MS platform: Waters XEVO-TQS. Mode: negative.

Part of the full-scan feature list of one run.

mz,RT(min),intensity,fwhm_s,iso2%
249.906,9.01,1.2e7,75,-
409.723,9.01,1.2e7,47,-
327.128,9.01,1.1e7,47,-
325.079,9.04,1.3e8,47,-
311.184,9.04,1.3e8,45,-
325.399,9.04,1.3e8,45,-
311.056,9.04,1.2e8,45,-
310.992,9.04,1.2e8,47,-
310.864,9.04,1.2e8,45,-
325.463,9.04,1.1e8,45,-
339.101,9.04,8.1e7,47,-
339.165,9.04,7.9e7,45,-
339.421,9.04,7.3e7,45,-
338.973,9.04,7.0e7,47,-
338.845,9.04,6.6e7,47,-
339.549,9.04,5.5e7,45,-
338.717,9.04,4.8e7,47,-
297.098,9.04,4.5e7,45,-
297.226,9.04,4.3e7,45,-
297.290,9.04,4.2e7,43,-
296.970,9.04,4.0e7,45,-
296.906,9.04,3.9e7,45,-
338.653,9.04,3.6e7,43,-
325.783,9.04,3.4e7,45,-
296.713,9.04,3.3e7,43,-
339.677,9.04,3.1e7,47,-
325.847,9.04,3.0e7,45,-
325.911,9.04,3.0e7,45,-
339.741,9.04,2.8e7,45,-
247.729,9.04,2.7e7,71,-
326.487,9.04,2.6e7,45,-
296.649,9.04,2.6e7,45,-
312.209,9.04,2.6e7,47,-
61.763,9.04,2.5e7,49,-
247.601,9.04,2.5e7,69,-
297.546,9.04,2.1e7,49,-
339.869,9.04,2.1e7,45,-
340.446,9.04,1.7e7,45,-
410.299,9.04,1.5e7,45,-
340.510,9.04,1.4e7,49,-
61.507,9.04,1.4e7,47,-
247.281,9.04,1.3e7,63,-
249.842,9.04,1.3e7,67,-
313.105,9.04,1.2e7,41,-
249.522,9.04,1.2e7,69,-
313.041,9.04,1.1e7,45,-
62.339,9.04,1.1e7,45,-
311.120,9.07,1.2e8,47,-
325.527,9.07,9.4e7,45,-
310.736,9.07,9.3e7,45,-
339.229,9.07,8.1e7,49,-
339.293,9.07,7.6e7,47,-
338.909,9.07,6.9e7,47,-
339.485,9.07,6.2e7,45,-
325.655,9.07,5.9e7,45,-
168.902,9.07,4.5e7,71,-
339.613,9.07,4.0e7,45,-
169.158,9.07,3.9e7,73,-
297.418,9.07,3.4e7,45,-
326.359,9.07,3.0e7,47,-
168.518,9.07,2.9e7,65,-
324.566,9.07,2.8e7,43,-
312.145,9.07,2.6e7,45,-
247.665,9.07,2.5e7,71,-
247.985,9.07,2.3e7,75,-
247.793,9.07,2.3e7,71,-
169.351,9.07,2.3e7,71,-
311.953,9.07,2.2e7,47,-
339.997,9.07,2.0e7,45,-
62.275,9.07,1.7e7,47,-
338.589,9.07,1.6e7,43,-
313.233,9.07,1.3e7,47,-
249.394,9.07,1.2e7,73,-
340.638,9.07,1.1e7,45,-
340.702,9.07,1.1e7,47,-
250.034,9.07,1.1e7,75,-
325.719,9.11,4.0e7,47,-
62.019,9.11,2.9e7,45,-
326.423,9.11,2.8e7,47,-
62.211,9.11,2.6e7,45,-
691.357,9.11,1.7e7,45,-
310.544,9.11,1.5e7,43,-
691.741,9.11,1.3e7,45,-
327.192,9.11,1.3e7,45,-
249.650,9.11,1.2e7,71,-
692.061,9.11,1.1e7,37,-
326.807,9.11,1.1e7,51,-
645.135,9.11,1.1e7,39,-
491.099,9.11,1.1e7,35,-
692.637,9.11,1.0e7,35,-
700.063,9.14,2.1e7,14,-
700.512,9.14,1.8e7,12,-
691.421,9.14,1.7e7,47,-
691.613,9.14,1.7e7,45,-
645.455,9.14,1.3e7,43,-
691.997,9.14,1.2e7,37,-
691.869,9.14,1.2e7,43,-
692.317,9.14,1.2e7,43,-
699.487,9.18,4.0e7,14,-
699.423,9.18,3.6e7,14,-
699.295,9.18,3.6e7,16,-
699.167,9.18,3.4e7,14,-
699.551,9.18,3.2e7,16,-
699.231,9.18,3.2e7,16,-
699.615,9.18,3.2e7,16,-
699.359,9.18,3.1e7,16,-
699.103,9.18,2.8e7,16,-
699.679,9.18,2.6e7,14,-
699.039,9.18,2.6e7,16,-
699.871,9.18,2.4e7,14,-
700.319,9.18,2.4e7,14,-
698.975,9.18,2.3e7,16,-
699.743,9.18,2.2e7,16,-
699.935,9.18,2.2e7,14,-
699.807,9.18,2.2e7,16,-
700.127,9.18,2.1e7,12,-
699.999,9.18,2.1e7,16,-
700.384,9.18,2.0e7,14,-
700.191,9.18,2.0e7,16,-
700.448,9.18,1.9e7,16,-
691.293,9.18,1.8e7,43,-
698.911,9.18,1.8e7,14,-
698.847,9.18,1.8e7,14,-
691.229,9.18,1.7e7,39,-
691.549,9.18,1.7e7,43,-
700.704,9.18,1.7e7,12,-
700.255,9.18,1.6e7,18,-
691.101,9.18,1.5e7,45,-
700.576,9.18,1.5e7,20,-
700.768,9.18,1.5e7,18,-
700.640,9.18,1.4e7,16,-
691.805,9.18,1.2e7,41,-
700.960,9.18,1.2e7,16,-
700.832,9.18,1.2e7,10,-
700.896,9.18,1.1e7,14,-
701.088,9.18,1.1e7,12,-
316.819,9.24,4.1e7,10,-
317.011,9.24,4.0e7,10,-
316.883,9.24,3.7e7,8,-
316.755,9.24,3.6e7,10,-
316.947,9.24,3.6e7,12,-
317.075,9.24,3.6e7,8,-
316.627,9.24,3.5e7,8,-
316.499,9.24,2.7e7,8,-
316.563,9.24,2.7e7,12,-
316.691,9.24,2.6e7,10,-
316.435,9.24,2.5e7,12,-
249.330,9.24,1.8e7,57,-
249.266,9.24,1.6e7,10,-
135.090,9.31,2.0e7,8,-
132.849,9.31,1.9e7,8,-
134.898,9.31,1.9e7,10,-
134.770,9.31,1.9e7,12,-
133.041,9.31,1.8e7,10,-
134.962,9.31,1.8e7,10,-
132.721,9.31,1.8e7,10,-
134.578,9.31,1.7e7,12,-
132.913,9.31,1.6e7,10,-
132.977,9.31,1.6e7,10,-
132.785,9.31,1.6e7,14,-
134.514,9.31,1.5e7,10,-
132.657,9.31,1.5e7,14,-
134.642,9.31,1.5e7,12,-
132.529,9.31,1.5e7,14,-
133.169,9.31,1.4e7,8,-
132.593,9.31,1.4e7,10,-
135.154,9.31,1.3e7,12,-
132.465,9.31,1.2e7,12,-
133.105,9.31,1.1e7,14,-
134.450,9.31,1.1e7,12,-
147.130,9.35,1.5e7,10,-
147.194,9.35,1.1e7,10,-
190.675,9.38,2.5e7,8,-
190.995,9.38,2.5e7,8,-
190.739,9.38,2.2e7,8,-
190.803,9.38,2.2e7,8,-
191.059,9.38,2.1e7,8,-
190.931,9.38,2.1e7,8,-
190.547,9.38,1.9e7,8,-
191.123,9.38,1.9e7,8,-
190.867,9.38,1.8e7,10,-
191.187,9.38,1.8e7,8,-
190.611,9.38,1.8e7,10,-
190.483,9.38,1.7e7,8,-
190.419,9.38,1.6e7,8,-
191.251,9.38,1.5e7,8,-
146.937,9.38,1.1e7,75,-
174.986,9.41,1.7e7,10,-
174.858,9.41,1.6e7,10,-
174.730,9.41,1.4e7,8,-
174.922,9.41,1.4e7,10,-
175.114,9.41,1.4e7,10,-
174.794,9.41,1.3e7,10,-
175.178,9.41,1.3e7,8,-
175.050,9.41,1.2e7,8,-
175.242,9.41,1.2e7,10,-
174.666,9.41,1.1e7,8,-
174.602,9.41,1.1e7,8,-
